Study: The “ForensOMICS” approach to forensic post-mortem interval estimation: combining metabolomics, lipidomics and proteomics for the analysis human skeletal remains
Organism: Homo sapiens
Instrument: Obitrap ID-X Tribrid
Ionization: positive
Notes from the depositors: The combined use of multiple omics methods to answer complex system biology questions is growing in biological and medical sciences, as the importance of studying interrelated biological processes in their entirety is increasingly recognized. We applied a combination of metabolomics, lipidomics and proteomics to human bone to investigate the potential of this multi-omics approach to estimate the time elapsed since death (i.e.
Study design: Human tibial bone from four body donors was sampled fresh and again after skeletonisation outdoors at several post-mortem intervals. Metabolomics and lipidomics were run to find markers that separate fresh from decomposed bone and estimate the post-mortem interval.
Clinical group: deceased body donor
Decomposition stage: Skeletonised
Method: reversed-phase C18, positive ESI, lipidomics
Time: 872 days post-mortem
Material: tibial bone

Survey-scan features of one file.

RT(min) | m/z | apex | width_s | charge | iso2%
6.64 | 771.0513 | 1.3e6 | 10 | - | -
6.64 | 827.5992 | 1.2e6 | 15 | 1 | -
6.64 | 785.6320 | 1.2e6 | 13 | - | -
6.64 | 709.4455 | 1.2e6 | 4 | 2 | -
6.64 | 921.6882 | 1.1e6 | 3 | - | -
6.64 | 616.9594 | 1.1e6 | 5 | - | -
6.64 | 900.7094 | 1.1e6 | 6 | 1 | 64
6.64 | 844.5862 | 1.0e6 | 5 | - | -
6.64 | 909.6225 | 1.0e6 | 6 | - | -
6.64 | 1000.7965 | 1.0e6 | 18 | - | -
6.64 | 539.0496 | 1.0e6 | 18 | - | -
6.64 | 924.6408 | 9.0e5 | 5 | - | -
6.64 | 1028.7777 | 9.0e5 | 15 | - | -
6.64 | 363.3110 | 8.5e5 | 10 | - | -
6.64 | 628.4631 | 8.2e5 | 9 | - | -
6.64 | 496.3850 | 7.9e5 | 7 | - | -
6.64 | 672.4896 | 7.8e5 | 14 | - | -
6.64 | 775.9856 | 7.7e5 | 7 | - | -
6.64 | 779.0485 | 7.6e5 | 7 | - | -
6.64 | 584.4366 | 7.5e5 | 15 | - | -
6.64 | 968.1648 | 6.8e5 | 5 | - | -
6.64 | 523.0013 | 6.5e5 | 7 | - | -
6.64 | 537.6764 | 6.4e5 | 7 | - | -
6.64 | 380.3378 | 6.1e5 | 15 | - | -
6.65 | 512.4156 | 2.6e6 | 3 | 1 | -
6.65 | 879.6114 | 2.6e6 | 3 | 2 | -
6.65 | 527.9045 | 2.6e6 | 20 | - | -
6.65 | 600.4682 | 2.5e6 | 6 | - | -
6.65 | 557.9148 | 2.4e6 | 11 | 2 | -
6.65 | 822.0716 | 2.1e6 | 3 | - | -
6.65 | 592.7538 | 2.0e6 | 3 | - | -
6.65 | 902.1262 | 1.9e6 | 6 | - | -
6.65 | 756.5340 | 1.9e6 | 3 | - | -
6.65 | 705.0119 | 1.7e6 | 4 | - | -
6.65 | 727.0253 | 1.7e6 | 6 | - | -
6.65 | 687.4321 | 1.6e6 | 2 | 2 | -
6.65 | 749.0382 | 1.6e6 | 7 | - | -
6.65 | 621.7702 | 1.5e6 | 5 | - | -
6.65 | 491.3744 | 1.4e6 | 8 | 2 | -
6.65 | 527.4349 | 1.4e6 | 3 | - | -
6.65 | 432.2805 | 1.4e6 | 3 | - | -
6.65 | 660.9861 | 1.2e6 | 7 | - | -
6.65 | 578.4134 | 1.2e6 | 9 | - | -
6.65 | 377.3269 | 1.1e6 | 10 | - | -
6.65 | 394.3532 | 1.1e6 | 20 | - | -
6.65 | 583.0754 | 1.1e6 | 5 | - | -
6.65 | 615.4869 | 1.1e6 | 10 | - | -
6.65 | 580.4294 | 1.0e6 | 9 | - | -
6.65 | 713.0096 | 1.0e6 | 11 | - | -
6.65 | 797.4971 | 1.0e6 | 2 | - | -
6.65 | 815.0770 | 1.0e6 | 5 | - | -
6.65 | 645.4976 | 9.3e5 | 8 | - | -
6.65 | 452.3952 | 9.2e5 | 10 | - | -
6.65 | 422.3846 | 8.5e5 | 16 | - | -
6.65 | 643.4058 | 8.5e5 | 6 | - | -
6.65 | 769.6371 | 8.3e5 | 23 | - | -
6.65 | 668.9838 | 7.8e5 | 13 | - | -
6.65 | 651.1211 | 7.8e5 | 20 | - | -
6.65 | 508.3258 | 7.6e5 | 8 | - | -
6.65 | 700.5577 | 7.6e5 | 22 | - | -
6.65 | 735.0224 | 7.6e5 | 7 | - | -
6.65 | 452.3588 | 7.5e5 | 7 | - | -
6.65 | 469.3931 | 7.4e5 | 10 | - | -
6.65 | 823.6857 | 7.0e5 | 10 | - | -
6.65 | 629.4694 | 6.9e5 | 4 | - | -
6.65 | 665.7968 | 6.9e5 | 8 | 3 | -
6.65 | 985.8074 | 6.4e5 | 14 | - | -
6.65 | 866.5989 | 6.3e5 | 7 | - | -
6.65 | 599.3798 | 6.3e5 | 8 | - | -
6.65 | 621.3931 | 6.2e5 | 13 | - | -
6.65 | 567.3619 | 6.2e5 | 6 | - | -
6.65 | 819.5097 | 6.2e5 | 7 | - | -
6.65 | 665.9207 | 5.9e5 | 12 | - | -
6.66 | 563.0685 | 2.6e6 | 9 | - | -
6.66 | 554.0594 | 8.8e5 | 12 | - | -
6.66 | 597.7510 | 8.1e5 | 11 | 3 | -
6.66 | 612.7607 | 7.4e5 | 11 | - | -
6.66 | 536.4035 | 6.5e5 | 18 | - | -
6.68 | 583.4101 | 8.8e5 | 16 | - | -
6.69 | 810.6811 | 2.3e6 | 10 | 1 | -
6.69 | 999.7891 | 1.9e6 | 19 | - | -
6.69 | 780.5508 | 1.8e6 | 5 | 1 | -
6.69 | 577.7439 | 1.7e6 | 19 | - | -
6.69 | 635.5243 | 1.3e6 | 9 | - | -
6.69 | 506.3928 | 6.1e5 | 22 | - | -
6.69 | 643.9074 | 6.0e5 | 5 | - | -
6.69 | 874.6771 | 6.0e5 | 17 | - | -
6.69 | 612.4265 | 5.6e5 | 13 | - | -
6.70 | 965.7075 | 2.4e6 | 23 | - | -
6.70 | 1004.7738 | 2.4e6 | 21 | - | -
6.70 | 1125.8265 | 2.2e6 | 3 | - | -
6.70 | 768.6344 | 1.5e6 | 23 | - | -
6.70 | 1185.8476 | 1.2e6 | 7 | - | -
6.70 | 887.6090 | 1.2e6 | 13 | - | -
6.70 | 1010.8195 | 9.2e5 | 14 | - | -
6.70 | 747.5654 | 7.3e5 | 17 | - | -
6.70 | 910.1240 | 6.9e5 | 15 | - | -
6.74 | 1048.8373 | 5.8e5 | 9 | - | -
6.74 | 552.3523 | 5.6e5 | 4 | - | -
6.75 | 932.7177 | 2.9e6 | 25 | 1 | -
6.75 | 862.6746 | 2.5e6 | 8 | 1 | -
6.75 | 717.5904 | 2.2e6 | 5 | 1 | -
6.75 | 986.7621 | 2.2e6 | 12 | - | -
6.75 | 794.6501 | 1.9e6 | 12 | 1 | -
6.75 | 945.7397 | 1.7e6 | 9 | - | -
6.75 | 959.7249 | 1.6e6 | 20 | - | -
6.75 | 832.6669 | 1.6e6 | 2 | 1 | -
6.75 | 1002.7578 | 1.6e6 | 26 | 1 | -
6.75 | 796.6656 | 1.5e6 | 19 | - | -
6.75 | 1009.8087 | 1.5e6 | 13 | - | -
6.75 | 866.0971 | 1.4e6 | 5 | - | -
6.75 | 822.6820 | 1.3e6 | 13 | 1 | -
6.75 | 804.6353 | 1.3e6 | 21 | 1 | -
6.75 | 941.7828 | 1.3e6 | 9 | - | -
6.75 | 822.5729 | 1.2e6 | 8 | - | -
6.75 | 1022.8221 | 1.2e6 | 8 | 1 | -
6.75 | 753.9724 | 8.0e5 | 7 | - | -
6.75 | 708.5114 | 7.9e5 | 5 | - | -
6.75 | 968.1654 | 7.8e5 | 6 | - | -
6.75 | 596.5099 | 7.6e5 | 7 | - | -
6.75 | 937.6725 | 6.9e5 | 30 | - | -
6.75 | 680.8056 | 6.6e5 | 2 | - | -
6.75 | 795.6155 | 6.3e5 | 17 | - | -
6.75 | 698.5554 | 6.2e5 | 5 | - | -
6.75 | 963.6880 | 6.2e5 | 11 | - | -
6.75 | 627.1020 | 6.0e5 | 12 | - | -
6.75 | 519.7112 | 5.7e5 | 5 | - | -
6.77 | 968.8066 | 1.1e6 | 18 | 1 | -
6.77 | 703.5385 | 1.1e6 | 13 | - | -
6.77 | 1082.8035 | 7.3e5 | 2 | - | -
6.77 | 378.3586 | 7.1e5 | 17 | - | -
6.77 | 509.6991 | 6.9e5 | 19 | - | -
6.77 | 898.6928 | 6.1e5 | 23 | - | -
6.77 | 532.4703 | 5.9e5 | 5 | - | -
6.81 | 944.7236 | 8.3e5 | 6 | - | -
6.81 | 909.6222 | 6.3e5 | 7 | - | -
6.81 | 510.0333 | 5.7e5 | 3 | - | -
6.82 | 727.5725 | 1.9e6 | 5 | - | -
6.82 | 548.7279 | 1.7e6 | 21 | - | -
6.82 | 700.5705 | 1.4e6 | 5 | 1 | -
6.82 | 523.3361 | 6.0e5 | 6 | - | -
6.83 | 888.6914 | 1.5e6 | 11 | - | -
6.83 | 586.4386 | 1.1e6 | 5 | - | -
6.84 | 534.0524 | 1.7e6 | 26 | - | -
6.84 | 975.7131 | 9.0e5 | 24 | - | -
6.85 | 878.7075 | 1.2e6 | 16 | 1 | -
6.85 | 994.8230 | 1.2e6 | 15 | - | -
6.85 | 631.4960 | 1.1e6 | 6 | 1 | -
6.85 | 804.6030 | 9.6e5 | 8 | - | -
6.85 | 607.7638 | 9.5e5 | 24 | - | -
6.85 | 1020.8088 | 8.6e5 | 16 | - | -
6.86 | 563.4031 | 2.1e6 | 24 | - | -
6.86 | 828.6833 | 8.0e5 | 8 | - | -
6.86 | 627.4363 | 6.9e5 | 5 | - | -
6.86 | 508.3260 | 6.4e5 | 6 | - | -
6.86 | 651.7902 | 6.0e5 | 6 | - | -
6.88 | 720.5538 | 2.3e6 | 6 | - | -
6.90 | 510.0333 | 6.0e5 | 13 | - | -
6.91 | 721.5574 | 1.1e6 | 6 | - | -
6.91 | 698.5565 | 9.9e5 | 8 | - | -
6.92 | 540.4471 | 9.6e5 | 14 | - | -
6.92 | 593.0888 | 7.9e5 | 13 | - | -
6.92 | 866.5998 | 6.7e5 | 4 | - | -
6.92 | 1025.8050 | 5.8e5 | 11 | - | -
6.93 | 820.6661 | 9.8e5 | 11 | - | -
6.93 | 708.5111 | 7.8e5 | 13 | - | -
6.93 | 554.3933 | 5.8e5 | 22 | - | -
6.93 | 408.3690 | 5.7e5 | 12 | - | -
6.94 | 834.6815 | 1.6e6 | 22 | 1 | -
6.94 | 740.6183 | 6.2e5 | 6 | - | -
6.95 | 1169.8527 | 2.6e6 | 5 | 1 | -
6.95 | 1096.7924 | 2.2e6 | 5 | - | -
6.95 | 1009.7411 | 2.2e6 | 2 | - | -
6.95 | 1008.8047 | 2.1e6 | 12 | - | -
6.95 | 787.6049 | 1.6e6 | 7 | - | -
6.95 | 553.7250 | 1.6e6 | 12 | - | -
6.95 | 854.7014 | 1.3e6 | 7 | - | -
6.95 | 654.5663 | 1.2e6 | 8 | - | -
6.95 | 889.6937 | 1.1e6 | 14 | - | -
6.95 | 776.5720 | 1.1e6 | 9 | - | -
6.95 | 539.3842 | 1.1e6 | 13 | - | -
6.95 | 1126.8291 | 1.1e6 | 8 | - | -
6.95 | 1038.7773 | 1.0e6 | 8 | - | -
6.95 | 909.6226 | 8.9e5 | 6 | - | -
6.95 | 837.0895 | 8.9e5 | 18 | - | -
6.95 | 877.6620 | 8.7e5 | 16 | - | -
6.95 | 1082.8031 | 7.7e5 | 14 | - | -
6.95 | 859.1029 | 7.4e5 | 19 | - | -
6.95 | 612.4269 | 6.8e5 | 14 | - | -
6.95 | 797.4976 | 6.8e5 | 10 | 2 | -
6.95 | 709.9468 | 6.6e5 | 6 | - | -
6.95 | 672.4898 | 6.5e5 | 11 | - | -
6.95 | 596.5095 | 6.3e5 | 15 | - | -
6.95 | 493.6508 | 6.1e5 | 15 | - | -
6.95 | 857.6884 | 5.9e5 | 13 | - | -
6.95 | 754.6177 | 5.7e5 | 20 | - | -
6.96 | 572.4322 | 1.6e6 | 6 | - | -
6.96 | 766.5752 | 1.4e6 | 5 | 1 | -
6.96 | 635.5245 | 7.4e5 | 9 | - | -
6.96 | 739.5725 | 7.1e5 | 5 | - | -
6.96 | 963.6887 | 5.8e5 | 11 | - | -
6.97 | 601.4703 | 7.5e5 | 42 | - | -
6.97 | 646.9702 | 5.8e5 | 10 | - | -
6.99 | 747.5705 | 1.5e6 | 7 | - | -
6.99 | 519.3772 | 9.3e5 | 15 | - | -
6.99 | 651.4556 | 8.6e5 | 10 | - | -
6.99 | 564.0720 | 6.0e5 | 6 | - | -
7.00 | 716.5555 | 7.7e5 | 8 | - | -
7.02 | 680.5823 | 1.6e6 | 10 | 1 | -
7.02 | 813.6209 | 1.0e6 | 12 | - | -
7.02 | 594.9468 | 8.3e5 | 13 | - | -
7.02 | 508.3256 | 8.2e5 | 3 | - | -
7.02 | 752.6024 | 7.9e5 | 20 | - | -
7.02 | 731.6051 | 7.3e5 | 11 | - | -
7.02 | 422.3848 | 7.1e5 | 13 | - | -
7.02 | 439.3828 | 6.7e5 | 14 | - | -
7.02 | 753.9730 | 5.9e5 | 14 | - | -
7.02 | 910.1232 | 5.6e5 | 8 | - | -
7.02 | 780.6343 | 2.3e6 | 16 | - | -
7.02 | 636.7801 | 1.0e6 | 3 | - | -
7.02 | 668.9835 | 6.5e5 | 20 | - | -
7.02 | 652.5508 | 6.2e5 | 8 | - | -
7.03 | 692.5585 | 7.6e5 | 4 | - | -
7.03 | 523.0012 | 7.4e5 | 12 | 3 | -
7.03 | 709.9468 | 6.8e5 | 4 | - | -
7.06 | 837.6998 | 2.2e6 | 7 | - | -
7.06 | 682.5964 | 7.3e5 | 7 | - | -
7.09 | 974.7970 | 1.0e6 | 16 | - | -
7.11 | 957.6989 | 1.7e6 | 24 | - | -
7.11 | 781.6375 | 1.3e6 | 22 | - | -
7.11 | 528.4061 | 1.3e6 | 19 | - | -
7.11 | 856.6841 | 1.1e6 | 10 | 1 | -
7.11 | 984.7226 | 1.1e6 | 13 | - | -
7.11 | 756.5975 | 9.4e5 | 9 | 1 | -
7.11 | 924.6403 | 6.8e5 | 9 | - | -
7.11 | 1031.7941 | 6.2e5 | 5 | - | -
7.11 | 821.6685 | 5.7e5 | 4 | - | -
7.12 | 718.5739 | 1.6e6 | 8 | - | -
7.13 | 845.6473 | 6.8e5 | 7 | - | -
7.14 | 768.5917 | 2.8e6 | 7 | 1 | -
7.14 | 806.6501 | 2.6e6 | 16 | 1 | -
7.14 | 985.7319 | 2.1e6 | 8 | - | -
7.14 | 867.7094 | 2.0e6 | 14 | - | -
7.14 | 782.6128 | 2.0e6 | 8 | 1 | -
7.14 | 959.7187 | 1.8e6 | 17 | - | -
7.14 | 983.7146 | 1.7e6 | 16 | - | -
7.14 | 369.3522 | 1.3e6 | 10 | - | -
7.14 | 677.5324 | 1.0e6 | 4 | - | -
7.14 | 1030.7907 | 1.0e6 | 10 | - | -
7.14 | 887.6576 | 9.9e5 | 7 | - | -
7.14 | 787.5682 | 8.7e5 | 7 | - | -
7.14 | 1010.7455 | 8.1e5 | 24 | - | -
7.14 | 831.5942 | 7.0e5 | 6 | - | -
7.14 | 671.5284 | 6.6e5 | 7 | - | -
7.14 | 827.5987 | 6.5e5 | 9 | - | -
7.14 | 672.5271 | 6.5e5 | 9 | - | -
7.15 | 784.6282 | 2.2e6 | 9 | 1 | -
7.15 | 812.6590 | 1.7e6 | 11 | - | -
7.15 | 826.6381 | 1.4e6 | 8 | 1 | -
7.15 | 842.6686 | 1.4e6 | 8 | 1 | -
7.15 | 854.6680 | 1.2e6 | 9 | - | -
7.15 | 719.5778 | 1.2e6 | 5 | - | -
7.15 | 795.6137 | 1.1e6 | 8 | - | -
7.15 | 881.6883 | 9.3e5 | 9 | - | -
7.15 | 930.7475 | 6.9e5 | 6 | - | -
7.15 | 886.7225 | 5.8e5 | 13 | - | -
7.16 | 840.6901 | 2.0e6 | 8 | 1 | -
7.16 | 836.6592 | 1.7e6 | 11 | - | -
7.16 | 840.6527 | 1.2e6 | 14 | - | -
7.16 | 672.5774 | 1.2e6 | 7 | 1 | -
7.16 | 913.7503 | 1.2e6 | 8 | - | -
7.16 | 828.6518 | 1.0e6 | 7 | 1 | -
7.16 | 838.6370 | 8.0e5 | 10 | - | -
7.16 | 901.7113 | 6.6e5 | 12 | 1 | -
7.16 | 740.5650 | 6.6e5 | 7 | - | -
7.17 | 928.7386 | 1.5e6 | 9 | - | -
7.17 | 869.7226 | 1.4e6 | 10 | - | -
7.17 | 670.5252 | 1.4e6 | 6 | - | -
7.17 | 1000.7990 | 1.4e6 | 7 | 1 | -
7.17 | 708.5770 | 1.3e6 | 5 | - | -
7.17 | 724.5718 | 1.3e6 | 8 | 1 | -
7.17 | 1001.7265 | 1.3e6 | 7 | - | -
7.17 | 1024.7983 | 1.0e6 | 9 | 1 | -
7.17 | 975.7111 | 9.4e5 | 9 | - | -
7.17 | 809.6313 | 9.2e5 | 15 | - | -
7.17 | 734.5941 | 8.3e5 | 6 | - | -
7.17 | 557.4442 | 7.3e5 | 20 | - | -
7.17 | 846.6482 | 6.7e5 | 3 | - | -
7.17 | 1000.7340 | 6.4e5 | 7 | - | -
7.17 | 773.5879 | 7.6e5 | 5 | - | -
7.17 | 999.7092 | 7.0e5 | 14 | - | -
7.17 | 698.5546 | 6.4e5 | 8 | - | -
7.18 | 871.6630 | 8.7e5 | 9 | - | -
7.19 | 633.5063 | 1.9e6 | 7 | 1 | -
7.19 | 977.7370 | 1.9e6 | 8 | - | -
7.19 | 593.0889 | 8.8e5 | 3 | - | -
7.19 | 810.6011 | 8.5e5 | 7 | - | -
7.19 | 814.6323 | 7.6e5 | 20 | 1 | -
7.20 | 1006.7894 | 2.9e6 | 26 | 1 | -
7.20 | 914.6771 | 1.9e6 | 8 | - | -
7.20 | 794.6101 | 1.8e6 | 10 | - | -
7.20 | 1022.7838 | 1.5e6 | 12 | 1 | -
7.20 | 1002.7585 | 1.5e6 | 15 | - | -
7.20 | 790.5873 | 1.3e6 | 19 | - | -
7.20 | 820.6290 | 1.0e6 | 9 | - | -
7.20 | 985.8082 | 9.9e5 | 8 | - | -
7.20 | 811.6051 | 8.9e5 | 7 | - | -
7.20 | 1020.7678 | 8.8e5 | 13 | 1 | -
7.20 | 772.5832 | 8.8e5 | 5 | - | -
7.20 | 750.5875 | 7.7e5 | 11 | - | -
7.20 | 1170.8554 | 7.6e5 | 8 | - | -
7.20 | 611.5245 | 7.6e5 | 3 | - | -
7.20 | 709.9471 | 7.4e5 | 14 | - | -
7.20 | 584.4367 | 7.4e5 | 29 | - | -
7.20 | 841.6561 | 6.8e5 | 11 | - | -
7.20 | 835.6470 | 6.8e5 | 5 | - | -
7.20 | 1032.8042 | 6.8e5 | 15 | - | -
7.20 | 439.3826 | 6.5e5 | 21 | - | -
7.20 | 1042.8381 | 5.9e5 | 5 | - | -
7.20 | 1031.7949 | 5.7e5 | 4 | - | -
7.20 | 990.1793 | 5.6e5 | 6 | - | -
7.21 | 1038.8167 | 2.9e6 | 11 | 1 | -
7.21 | 810.6438 | 2.3e6 | 13 | 1 | -
7.21 | 942.7084 | 2.2e6 | 13 | - | -
7.21 | 852.6535 | 1.7e6 | 12 | - | -
7.21 | 1066.8475 | 1.4e6 | 10 | - | -
7.21 | 1017.7555 | 1.3e6 | 3 | 1 | 56
7.21 | 1043.7716 | 1.0e6 | 8 | 1 | -
7.21 | 855.6717 | 8.3e5 | 9 | - | -
7.21 | 637.5397 | 7.5e5 | 12 | - | -
7.21 | 766.5811 | 7.1e5 | 9 | - | -
7.21 | 740.6033 | 7.1e5 | 7 | - | -
7.21 | 1082.8027 | 6.7e5 | 4 | - | -
7.21 | 869.6478 | 5.6e5 | 6 | - | -
7.22 | 656.5817 | 2.9e6 | 7 | 1 | -
7.22 | 696.5408 | 1.3e6 | 5 | 1 | -
7.22 | 797.4972 | 6.2e5 | 11 | - | -
7.22 | 822.6818 | 6.2e5 | 14 | - | -
7.23 | 753.9731 | 6.1e5 | 13 | - | -
7.24 | 853.6566 | 9.5e5 | 16 | - | -
7.25 | 1067.8514 | 9.0e5 | 10 | - | -
7.26 | 898.6835 | 6.8e5 | 22 | - | -
7.27 | 645.4973 | 7.0e5 | 37 | - | -
7.27 | 660.5213 | 5.8e5 | 5 | - | -
7.28 | 524.5038 | 2.8e6 | 5 | 1 | -
7.28 | 548.3932 | 2.3e6 | 5 | - | -
7.28 | 506.4933 | 2.2e6 | 5 | 1 | -
7.28 | 535.9019 | 2.2e6 | 4 | - | -
7.28 | 513.3872 | 2.1e6 | 25 | - | -
7.28 | 572.4320 | 2.1e6 | 3 | - | -
7.28 | 568.4004 | 1.2e6 | 22 | 3 | -
7.28 | 519.3770 | 1.1e6 | 5 | - | -
7.28 | 554.0594 | 1.1e6 | 9 | - | -
7.28 | 643.4058 | 1.1e6 | 5 | - | -
7.28 | 509.6993 | 1.1e6 | 3 | - | -
7.28 | 583.0759 | 1.0e6 | 14 | 3 | -
7.28 | 593.0883 | 1.0e6 | 54 | - | -
7.28 | 987.7608 | 8.7e5 | 23 | - | -
7.28 | 466.4102 | 8.5e5 | 3 | - | -
7.28 | 621.3928 | 8.4e5 | 24 | - | -
7.28 | 690.9962 | 7.8e5 | 5 | - | -
7.28 | 859.1030 | 7.7e5 | 15 | - | -
7.28 | 731.9599 | 7.3e5 | 29 | - | -
7.28 | 363.3109 | 6.9e5 | 7 | - | -
7.28 | 628.4630 | 6.8e5 | 12 | - | -
7.28 | 757.0357 | 6.6e5 | 11 | - | -
7.28 | 506.3931 | 6.0e5 | 5 | - | -
7.28 | 841.5234 | 5.7e5 | 8 | - | -
7.29 | 483.3768 | 1.6e6 | 13 | 2 | -
7.29 | 622.1046 | 1.2e6 | 9 | 3 | -
7.29 | 786.6439 | 1.2e6 | 7 | 1 | -
7.29 | 778.6188 | 8.0e5 | 24 | - | -
7.29 | 496.3848 | 7.1e5 | 61 | - | -
7.29 | 597.7508 | 7.0e5 | 10 | - | -
7.29 | 603.5344 | 6.5e5 | 6 | - | -
7.29 | 632.5246 | 6.1e5 | 5 | - | -
7.29 | 408.3689 | 5.9e5 | 3 | - | -
7.30 | 659.5169 | 1.7e6 | 13 | - | -
7.30 | 719.6060 | 1.6e6 | 7 | 1 | -
7.30 | 770.6497 | 1.3e6 | 7 | 1 | -
7.30 | 1028.7786 | 8.4e5 | 32 | - | -
7.30 | 815.6796 | 8.0e5 | 2 | - | -
7.30 | 637.1146 | 7.2e5 | 21 | - | -
7.30 | 552.3519 | 6.6e5 | 29 | - | -
7.30 | 594.9467 | 6.5e5 | 11 | - | -
7.30 | 619.5290 | 5.8e5 | 4 | - | -
7.32 | 1001.7577 | 6.8e5 | 19 | - | -
7.34 | 646.9704 | 6.9e5 | 24 | - | -
7.35 | 814.6744 | 1.0e6 | 13 | - | -
7.35 | 878.6691 | 1.0e6 | 8 | 1 | -
7.35 | 881.1160 | 9.4e5 | 5 | - | -
7.35 | 775.4839 | 8.0e5 | 24 | - | -
7.35 | 612.4264 | 7.9e5 | 15 | - | -
7.35 | 824.6961 | 7.3e5 | 8 | - | -
7.35 | 666.1311 | 6.9e5 | 23 | - | -
7.35 | 793.6369 | 6.5e5 | 3 | - | -
7.35 | 672.5263 | 6.2e5 | 4 | - | -
7.35 | 713.0093 | 5.9e5 | 15 | - | -
7.35 | 716.5520 | 5.7e5 | 4 | - | -
7.36 | 864.6907 | 2.6e6 | 20 | - | -
